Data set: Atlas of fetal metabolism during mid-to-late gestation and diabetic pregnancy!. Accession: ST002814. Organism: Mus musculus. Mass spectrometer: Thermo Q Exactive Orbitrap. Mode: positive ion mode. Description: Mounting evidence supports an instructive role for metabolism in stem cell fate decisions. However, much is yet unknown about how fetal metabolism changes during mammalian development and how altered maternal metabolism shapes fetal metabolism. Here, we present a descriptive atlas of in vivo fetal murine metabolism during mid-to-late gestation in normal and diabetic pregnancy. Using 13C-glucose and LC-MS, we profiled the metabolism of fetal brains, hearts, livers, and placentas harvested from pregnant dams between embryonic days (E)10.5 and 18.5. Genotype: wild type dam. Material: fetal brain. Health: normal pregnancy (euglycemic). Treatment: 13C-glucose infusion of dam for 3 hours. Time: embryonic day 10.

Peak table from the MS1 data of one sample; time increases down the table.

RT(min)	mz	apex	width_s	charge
5.16	461.0320	3.3e4	28	-
5.16	512.0964	3.1e4	34	-
5.16	642.1490	3.1e4	18	-
5.16	483.0436	2.8e4	15	-
5.16	452.3188	2.3e4	53	-
5.21	261.1430	2.6e5	31	1
5.21	645.1035	1.8e5	28	1
5.21	239.0068	1.8e5	34	-
5.21	279.0280	1.4e5	28	-
5.21	623.1198	1.2e5	25	-
5.21	431.0622	1.0e5	25	-
5.21	201.0410	8.3e4	22	-
5.21	409.0808	7.8e4	21	-
5.21	439.0510	6.2e4	25	-
5.21	147.0757	6.0e4	50	-
5.21	653.0885	4.9e4	22	-
5.21	543.2318	4.8e4	15	-
5.21	418.1618	4.5e4	27	-
5.21	165.0303	4.4e4	21	-
5.21	509.0394	4.2e4	22	-
5.21	382.0906	4.1e4	22	-
5.21	221.0909	3.9e4	31	-
5.21	461.1867	3.7e4	21	-
5.21	420.1947	3.6e4	62	-
5.21	207.1230	2.9e4	41	-
5.21	512.1626	2.7e4	18	-
5.21	235.1163	2.6e4	44	-
5.21	206.0656	2.5e4	44	-
5.21	217.1786	2.5e4	18	-
5.26	371.1556	2.6e5	28	1
5.26	192.1586	2.4e5	12	-
5.26	232.0931	1.1e5	15	-
5.26	119.0699	1.0e5	21	-
5.26	412.1375	7.7e4	18	-
5.26	501.0538	7.6e4	25	-
5.26	631.1068	6.3e4	25	-
5.26	240.1411	5.8e4	56	-
5.26	634.1640	5.5e4	25	-
5.26	134.1336	4.7e4	25	-
5.26	212.1162	4.4e4	47	-
5.26	101.0596	4.2e4	28	-
5.26	394.0905	4.2e4	12	-
5.26	816.2163	4.2e4	25	-
5.26	450.0935	4.1e4	37	-
5.26	134.1001	4.0e4	21	-
5.26	82.9889	3.7e4	25	-
5.26	174.1117	3.5e4	35	-
5.26	98.0964	3.3e4	34	-
5.26	196.0794	3.1e4	53	-
5.26	366.1290	3.0e4	12	-
5.26	320.1086	2.8e4	18	-
5.26	661.0750	2.6e4	22	-
5.26	786.5943	2.5e4	40	-
5.26	495.1707	2.3e4	18	-
5.26	443.0511	2.3e4	12	-
5.26	171.1369	2.2e4	40	-
5.26	654.3274	2.1e4	38	-
5.26	264.0591	1.5e4	15	-
5.31	295.1272	1.9e5	31	1
5.31	204.0858	1.4e5	44	-
5.31	201.0191	9.4e4	28	-
5.31	201.0435	6.4e4	12	-
5.31	656.1450	5.9e4	37	-
5.31	212.0735	5.4e4	25	-
5.31	212.0102	4.3e4	22	-
5.31	322.0508	3.7e4	18	-
5.31	244.0736	3.6e4	18	-
5.31	191.1098	3.6e4	47	-
5.31	278.1331	3.4e4	19	-
5.31	201.1267	3.4e4	18	-
5.31	199.0626	3.1e4	21	-
5.31	667.0834	3.1e4	31	-
5.31	166.1067	3.0e4	38	-
5.31	123.0548	3.0e4	44	-
5.31	284.2930	2.9e4	56	-
5.31	201.0327	2.6e4	15	-
5.31	408.0853	2.5e4	25	-
5.31	759.5677	2.5e4	50	-
5.31	128.0702	2.4e4	28	-
5.31	192.0493	2.3e4	19	-
5.31	155.1059	2.3e4	37	-
5.31	159.0644	2.2e4	22	-
5.31	173.0800	2.2e4	44	-
5.31	197.0571	2.1e4	28	-
5.31	246.1088	2.0e4	12	-
5.31	203.1826	1.8e4	34	-
5.37	348.1398	2.6e5	18	-
5.37	444.1351	2.3e5	22	1
5.37	212.1110	1.5e5	25	-
5.37	238.0733	4.1e4	22	-
5.37	617.1755	3.9e4	78	-
5.37	142.0855	3.3e4	38	-
5.37	318.1894	3.3e4	15	-
5.37	266.1219	3.2e4	31	-
5.37	380.1892	3.0e4	69	-
5.37	168.0681	2.9e4	62	-
5.37	186.0752	2.7e4	38	-
5.37	215.1016	2.3e4	25	-
5.37	188.0908	2.2e4	25	-
5.37	141.1128	2.2e4	28	-
5.37	304.2465	2.1e4	44	-
5.37	100.1121	1.8e4	38	-
5.42	222.0960	1.7e5	38	1
5.42	396.1064	1.5e5	19	-
5.42	158.0440	9.7e4	25	-
5.42	529.2163	7.7e4	15	-
5.42	224.1117	7.4e4	31	-
5.42	258.1181	7.1e4	25	-
5.42	518.1736	6.3e4	12	-
5.42	526.1590	6.2e4	12	-
5.42	282.0816	4.4e4	25	-
5.42	359.1826	3.9e4	22	-
5.42	164.0660	3.7e4	69	-
5.42	322.1592	2.6e4	15	-
5.42	246.1324	2.6e4	47	-
5.42	227.1013	1.9e4	22	-
5.42	180.1585	1.6e4	22	-
5.47	356.2158	2.3e5	25	1
5.47	212.0834	1.7e5	47	-
5.47	292.1486	1.6e5	19	1
5.47	312.1634	1.3e5	19	-
5.47	277.0837	9.3e4	25	-
5.47	215.0931	8.3e4	50	-
5.47	422.1026	7.4e4	19	-
5.47	455.1782	5.8e4	25	-
5.47	212.1355	4.3e4	41	-
5.47	206.1378	4.2e4	25	-
5.47	100.0393	3.8e4	25	-
5.47	373.1350	3.5e4	19	-
5.47	127.0497	3.3e4	25	-
5.47	245.0754	3.3e4	19	-
5.47	430.2520	3.0e4	13	-
5.47	399.3557	3.0e4	16	-
5.47	500.0794	2.5e4	12	-
5.47	487.1754	2.5e4	19	-
5.47	199.1683	2.4e4	41	-
5.47	104.0590	2.2e4	44	-
5.47	212.3410	1.9e4	25	-
5.47	401.2452	1.9e4	41	-
5.47	421.1981	1.8e4	16	-
5.47	281.1117	1.5e4	19	-
5.52	330.1293	2.9e5	16	1
5.52	212.1263	1.9e5	37	-
5.52	155.0095	1.1e5	25	-
5.52	272.0877	1.0e5	19	-
5.52	212.0571	8.3e4	19	-
5.52	339.1743	8.3e4	22	-
5.52	616.1731	7.7e4	72	-
5.52	164.0731	5.5e4	22	-
5.52	172.0360	4.8e4	22	-
5.52	196.0959	4.6e4	31	-
5.52	500.2936	4.2e4	25	-
5.52	139.0172	3.7e4	47	-
5.52	187.0704	2.6e4	28	-
5.52	152.0368	2.5e4	16	-
5.52	247.1276	2.3e4	22	-
5.52	147.0467	2.2e4	22	-
5.52	222.1074	1.7e4	16	-
5.57	194.1014	1.4e5	34	-
5.57	400.1128	6.6e4	34	-
5.57	73.0845	6.5e4	19	-
5.57	733.2508	5.2e4	22	1
5.57	218.1125	3.4e4	31	-
5.57	84.0810	3.1e4	22	-
5.57	197.0524	2.9e4	28	-
5.57	104.0821	2.2e4	40	-
5.57	154.0491	1.9e4	16	-
5.57	198.1114	1.3e4	16	-
5.63	352.1693	1.4e5	16	-
5.63	212.1047	1.3e5	38	-
5.63	217.0670	1.2e5	28	-
5.63	341.1720	9.9e4	22	-
5.63	235.0912	7.9e4	22	-
5.63	170.1158	3.4e4	28	-
5.63	266.0731	2.7e4	22	-
5.68	185.1640	1.4e5	32	-
5.68	267.0573	1.2e5	22	-
5.68	482.1522	1.2e5	28	-
5.68	244.1277	7.3e4	28	-
5.68	216.1219	6.8e4	28	-
5.68	171.0889	4.2e4	29	-
5.68	384.1770	3.4e4	28	-
5.68	103.0501	2.2e4	16	-
5.73	316.1136	2.5e5	19	1
5.73	116.0361	2.0e5	13	-
5.73	273.0469	4.6e4	22	-
5.73	270.0721	3.6e4	13	-
5.73	359.1538	2.7e4	13	-
5.73	190.0489	2.5e4	44	-
5.79	257.0727	1.3e5	32	-
5.79	267.1183	9.3e4	22	-
5.79	350.1535	8.3e4	22	-
5.79	166.0716	6.0e4	22	-
5.79	212.0763	4.4e4	59	-
5.79	337.1582	4.1e4	29	-
5.79	170.0669	3.0e4	19	-
5.79	245.1481	2.8e4	28	-
5.79	100.0756	2.5e4	62	-
5.84	381.1777	8.0e4	26	-
5.84	212.1781	6.1e4	25	-
